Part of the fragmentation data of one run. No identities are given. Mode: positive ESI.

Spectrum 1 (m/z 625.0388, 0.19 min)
≤ 5 %:
393.970 455.989 475.994 477.990 558.018
5–30 %:
540.006 623.031
> 30 %:
622.029

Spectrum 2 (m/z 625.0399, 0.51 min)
≤ 5 %:
393.971 455.988 475.996 477.990 558.017
5–30 %:
540.006 623.033
> 30 %:
622.029

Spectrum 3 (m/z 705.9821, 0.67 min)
5–30 %:
602.023 622.024 645.018 705.979
> 30 %:
644.010

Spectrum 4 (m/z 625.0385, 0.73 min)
≤ 5 %:
393.971 475.994 477.990 558.018
5–30 %:
540.006 623.032
> 30 %:
622.029

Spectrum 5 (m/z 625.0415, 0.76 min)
≤ 5 %:
393.970 455.990 475.994 477.990 558.017
5–30 %:
540.006 623.032
> 30 %:
622.029

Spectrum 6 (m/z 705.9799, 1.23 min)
5–30 %:
602.025 645.011
> 30 %:
644.009 705.979

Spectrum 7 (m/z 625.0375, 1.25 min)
≤ 5 %:
393.970 455.987 475.994 477.989 558.017
5–30 %:
540.006 623.031
> 30 %:
622.029

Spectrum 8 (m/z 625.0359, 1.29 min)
≤ 5 %:
393.971 455.988 475.995 477.990 558.018
5–30 %:
540.006 623.032
> 30 %:
622.029

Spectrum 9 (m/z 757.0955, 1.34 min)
≤ 5 %:
646.028
5–30 %:
136.073 140.069 645.011
> 30 %:
644.011

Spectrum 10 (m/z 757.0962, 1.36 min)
≤ 5 %:
622.015 646.018
5–30 %:
136.074 140.067 645.014
> 30 %:
644.009

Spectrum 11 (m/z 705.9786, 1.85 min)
≤ 5 %:
622.036
5–30 %:
602.024 645.015
> 30 %:
644.009 705.984

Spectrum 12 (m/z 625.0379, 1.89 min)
≤ 5 %:
393.972 475.994 477.990 558.017
5–30 %:
540.007 623.032
> 30 %:
622.029

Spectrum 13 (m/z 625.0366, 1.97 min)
≤ 5 %:
393.971 455.988 475.994 477.989 558.018
5–30 %:
540.006 623.032
> 30 %:
622.029

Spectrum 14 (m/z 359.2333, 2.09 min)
≤ 5 %:
247.110 269.116 302.154 329.139
5–30 %:
202.103 209.164 211.108 237.144 247.152 249.157 265.122 283.134 284.133 301.142 311.132
> 30 %:
246.149

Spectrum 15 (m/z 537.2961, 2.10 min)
≤ 5 %:
302.148 313.130 492.289
5–30 %:
249.157 265.123 283.135 301.145 312.132 330.142 491.289
> 30 %:
311.128 329.138

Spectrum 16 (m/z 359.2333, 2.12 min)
≤ 5 %:
209.164 211.109 247.150 284.136 302.148 311.126
5–30 %:
202.105 237.144 249.158 265.121 283.134 301.145
> 30 %:
246.149

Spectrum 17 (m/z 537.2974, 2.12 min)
≤ 5 %:
284.138 302.146 313.132
5–30 %:
249.158 265.123 283.132 301.146 312.131 330.141 491.292 492.293
> 30 %:
311.128 329.139

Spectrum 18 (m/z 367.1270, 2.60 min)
≤ 5 %:
171.031 181.040 190.047 252.082 295.108
5–30 %:
145.017 163.028 207.054 215.060 234.073 259.086 278.098 322.128
> 30 %:
189.043 233.070 251.080 277.096 321.122

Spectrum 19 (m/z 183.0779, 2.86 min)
5–30 %:
95.027 97.971 104.030 113.037 113.964 115.005 117.036 119.002 124.992 126.043 139.050 143.002 161.064 164.031 181.034
> 30 %:
100.991 145.017 163.029

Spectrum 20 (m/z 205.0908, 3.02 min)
≤ 5 %:
104.982 152.060
5–30 %:
117.038 119.001 124.992 126.042 148.056 161.011 164.030 181.040 183.077 187.027
> 30 %:
100.991 139.051 145.018 161.065 163.028 189.043

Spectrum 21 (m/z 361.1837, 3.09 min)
> 30 %:
361.184

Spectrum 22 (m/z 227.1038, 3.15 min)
5–30 %:
117.038 119.002 124.991 126.044 143.002 152.060 181.038 183.078 187.028 227.104
> 30 %:
100.991 139.051 145.017 161.065 163.028 189.043 205.090 207.054

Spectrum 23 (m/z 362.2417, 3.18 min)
> 30 %:
362.241

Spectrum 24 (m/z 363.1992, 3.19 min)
5–30 %:
363.244
> 30 %:
362.242 363.199

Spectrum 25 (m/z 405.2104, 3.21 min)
≤ 5 %:
215.974
> 30 %:
405.210

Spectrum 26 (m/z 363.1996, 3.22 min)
5–30 %:
363.241
> 30 %:
362.240 363.199

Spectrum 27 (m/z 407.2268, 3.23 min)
> 30 %:
405.210 407.225

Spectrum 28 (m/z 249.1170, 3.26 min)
5–30 %:
119.001 126.044 139.051 152.060 174.072 181.037 205.091 234.072 249.117
> 30 %:
100.991 145.017 161.064 163.028 183.077 189.043 207.054 227.103 233.070

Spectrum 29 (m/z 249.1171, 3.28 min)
5–30 %:
117.039 119.000 126.043 148.058 174.071 181.038
> 30 %:
100.991 139.051 145.018 161.064 163.029 183.078 189.043 205.092 207.053 227.105 233.070 249.118

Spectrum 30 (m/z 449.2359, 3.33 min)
5–30 %:
89.059
> 30 %:
449.236

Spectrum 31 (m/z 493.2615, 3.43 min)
≤ 5 %:
491.317
> 30 %:
493.262

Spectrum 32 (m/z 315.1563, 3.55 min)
5–30 %:
139.051 163.027 174.073 183.079 196.086 205.091 218.098 234.073 271.130
> 30 %:
145.017 161.064 189.044 207.054 233.070 251.081 277.096 293.143 315.156

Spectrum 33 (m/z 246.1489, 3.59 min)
≤ 5 %:
165.032
5–30 %:
148.007 151.074 174.104 183.045 183.111 184.029 192.121 193.100 201.128 202.103 210.129 215.134 219.133 224.138
> 30 %:
228.138 237.143 246.148

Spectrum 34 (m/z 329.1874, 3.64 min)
5–30 %:
144.079 149.022
> 30 %:
89.060 133.086 177.113

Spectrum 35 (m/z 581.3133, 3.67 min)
≤ 5 %:
362.191 558.030
> 30 %:
581.313

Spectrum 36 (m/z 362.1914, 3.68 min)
≤ 5 %:
111.042 145.017 163.028 177.112 196.087 234.074 251.080 337.670 359.181 360.186
5–30 %:
89.061 133.086 189.043 207.053 233.069 277.096 359.684
> 30 %:
362.191

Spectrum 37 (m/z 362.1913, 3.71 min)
5–30 %:
89.059 133.087 189.043 196.087 207.053 233.066 277.096 359.177 359.686
> 30 %:
362.192

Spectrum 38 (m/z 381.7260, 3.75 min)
5–30 %:
161.065 262.125 337.169
> 30 %:
89.061 133.086 145.017 174.074 177.112 189.042 196.084 207.053 218.098 233.070 240.111 251.080 277.096 321.122 359.182

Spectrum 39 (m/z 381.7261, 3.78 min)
5–30 %:
161.062 199.092 365.150
> 30 %:
89.061 133.086 189.044 196.087 207.055 218.099 233.068 251.083 277.097 321.123

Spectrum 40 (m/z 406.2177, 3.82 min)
≤ 5 %:
89.061 133.085 144.076 145.017 174.072 177.112 189.045 196.085 207.053 218.098 233.070 251.081 277.096 381.196 403.208 404.210
5–30 %:
403.709
> 30 %:
406.217

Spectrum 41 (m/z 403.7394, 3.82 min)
5–30 %:
134.089 145.018 163.027 196.085 207.055 259.083 381.699
> 30 %:
89.061 133.088 144.074 177.110 189.045 218.101 233.069 240.111 251.083 277.099 381.198

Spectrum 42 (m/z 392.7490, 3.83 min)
5–30 %:
87.047 102.070 125.026 159.116 347.165
> 30 %:
89.060 133.087 177.113

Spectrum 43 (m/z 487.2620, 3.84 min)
≤ 5 %:
89.060 133.085 233.071 277.103 305.159 317.162 349.183 393.209 405.212 437.236 462.236 462.746 481.261 485.258 485.757
5–30 %:
484.252 484.753
> 30 %:
487.261

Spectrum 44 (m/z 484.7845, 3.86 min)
> 30 %:
89.061 145.086 207.053 233.068 251.081 349.186 393.208 419.222 428.233 436.208 436.715 437.241 449.231 462.241 481.264

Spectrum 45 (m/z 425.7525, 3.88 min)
5–30 %:
161.063 189.041 196.085 207.056 218.095 221.138 240.111 262.128 321.119 375.198 403.708
> 30 %:
89.060 133.087 144.076 177.111 233.069 277.093 403.207

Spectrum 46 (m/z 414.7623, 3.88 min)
5–30 %:
87.044 102.072 131.071 144.075 199.097 221.135 259.846
> 30 %:
89.060 133.086 177.111

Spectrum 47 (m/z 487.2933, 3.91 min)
≤ 5 %:
101.061 134.088 140.071 177.113 444.199 451.745 461.236 467.217
5–30 %:
89.062 133.086 145.089 451.247
> 30 %:
450.244 450.746

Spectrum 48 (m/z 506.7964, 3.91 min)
> 30 %:
89.060 133.086 140.070 233.071 261.135 299.059 317.161 349.181 393.209 437.235 449.232 450.245 451.261 458.222 458.726 481.263 484.256 493.260

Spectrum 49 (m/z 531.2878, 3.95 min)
≤ 5 %:
89.060 133.086 233.070 261.131 349.182 393.209 405.207 437.234 438.235 449.234 472.257 481.260 493.267 525.284 529.285
5–30 %:
528.278 528.781
> 30 %:
531.287

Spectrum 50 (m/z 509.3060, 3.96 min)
≤ 5 %:
177.109
5–30 %:
89.060 133.088 473.261 473.761
> 30 %:
472.256 472.759

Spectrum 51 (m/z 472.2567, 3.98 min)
≤ 5 %:
89.060 133.085 144.077 177.112 188.103 189.044 196.085 207.057 218.101 221.137 233.071 251.083 277.096 469.249 469.749 470.247
> 30 %:
472.256

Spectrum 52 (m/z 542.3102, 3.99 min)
5–30 %:
177.113 261.131 305.154 349.181 361.184 394.212 405.207 449.238 482.265 494.267
> 30 %:
89.060 133.085 393.210 437.237 481.263 493.261 525.288 537.286

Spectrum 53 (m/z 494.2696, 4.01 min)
≤ 5 %:
89.061 133.086 144.077 177.112 491.261 491.762 492.264
> 30 %:
494.269

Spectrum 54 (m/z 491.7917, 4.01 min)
5–30 %:
90.064 122.065 166.090 178.116 188.105 196.085 218.099 221.138 233.069 240.113 262.123 277.094 287.145 469.250
> 30 %:
89.060 133.085 144.077 177.112

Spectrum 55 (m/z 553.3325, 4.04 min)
≤ 5 %:
80.052 124.082 518.290
5–30 %:
87.045 90.064 101.058 145.086 177.112 517.285 517.790
> 30 %:
89.060 133.087 516.284 516.783

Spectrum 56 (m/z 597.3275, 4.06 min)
≤ 5 %:
89.060 133.086 177.112 349.183 393.211 437.234 449.235 481.263 493.266 525.287 537.285 569.313 581.316 594.821 595.320 595.824
5–30 %:
594.318
> 30 %:
597.327

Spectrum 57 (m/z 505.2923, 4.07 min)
5–30 %:
87.043 102.067 122.064 124.080 131.068 134.090 166.090 178.113 221.137 287.146 305.156 375.197 391.198 435.222
> 30 %:
89.060 133.087 144.076 177.112

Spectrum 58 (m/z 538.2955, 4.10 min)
≤ 5 %:
89.060 133.086 144.078 166.090 177.113 535.288 535.788 536.292
> 30 %:
538.296

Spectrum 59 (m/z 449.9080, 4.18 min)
5–30 %:
89.060 133.086 145.017 177.111 189.042 207.054 233.069 251.081 277.098 305.160 321.129 361.185 393.212 405.211 437.233
> 30 %:
447.901 448.235 449.908

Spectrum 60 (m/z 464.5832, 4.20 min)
5–30 %:
144.077 145.016 177.112 189.043 207.054 251.081 277.099 321.121 361.185 393.207 405.209 437.237 449.240
> 30 %:
89.060 133.087 233.069 462.911

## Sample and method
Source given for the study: Marine Sediment
Mass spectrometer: impact
Extract: 50% methanol
Material: marine reef sediment
Method: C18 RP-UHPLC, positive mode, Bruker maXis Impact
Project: SEED Sediment Samples Dec 2018
MassIVE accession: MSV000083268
